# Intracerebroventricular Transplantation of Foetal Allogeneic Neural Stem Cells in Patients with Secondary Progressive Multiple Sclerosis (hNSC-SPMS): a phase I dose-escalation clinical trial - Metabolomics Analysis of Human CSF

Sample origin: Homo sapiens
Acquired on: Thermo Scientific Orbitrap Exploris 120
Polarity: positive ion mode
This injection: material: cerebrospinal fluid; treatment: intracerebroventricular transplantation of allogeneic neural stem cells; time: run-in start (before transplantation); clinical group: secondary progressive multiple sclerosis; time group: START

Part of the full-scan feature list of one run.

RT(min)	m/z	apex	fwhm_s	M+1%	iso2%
2.20	473.2647	1.6e5	1	-	-
2.20	179.0927	1.4e5	2	-	-
2.20	80.0369	1.1e5	2	-	-
2.20	705.1931	1.0e5	4	-	-
2.20	122.0714	1.0e5	2	-	-
2.20	95.0605	9.8e4	2	-	-
2.20	161.0822	8.3e4	2	-	-
2.20	69.0447	7.7e4	2	-	-
2.20	136.0870	6.7e4	2	-	-
2.20	125.0710	5.2e4	4	-	-
2.20	283.0303	5.1e4	1	-	-
2.20	155.1291	4.7e4	3	-	-
2.20	101.1075	4.7e4	4	-	-
2.20	852.2303	4.5e4	3	-	-
2.20	447.0991	4.0e4	2	-	-
2.20	536.1658	1.4e5	5	-	-
2.20	88.0758	7.8e4	3	-	-
2.20	227.2005	7.3e4	1	-	-
2.20	166.0975	6.4e4	1	-	-
2.20	404.3007	6.0e4	1	-	-
2.20	82.0481	4.6e4	3	-	-
2.20	255.1955	4.1e4	2	-	-
2.20	169.1222	4.0e4	2	-	-
2.20	167.1251	5.8e5	1	-	-
2.20	172.1696	3.1e5	1	-	-
2.20	171.1379	1.5e5	1	-	-
2.20	420.8851	1.2e5	14	-	-
2.20	780.1920	9.5e4	5	-	-
2.20	199.1230	7.8e4	1	-	-
2.20	284.9101	4.7e4	11	-	-
2.20	89.0084	4.7e4	3	-	-
2.20	118.0497	4.3e4	2	-	-
2.20	707.1909	4.1e4	3	-	-
2.21	423.1991	4.0e5	1	-	-
2.21	797.1622	1.8e5	4	-	-
2.21	418.2437	1.1e5	1	-	-
2.21	669.1563	7.1e4	3	-	-
2.21	229.1410	4.1e4	18	-	-
2.21	413.2875	5.2e5	1	20	-
2.21	298.3468	1.5e5	2	27	-
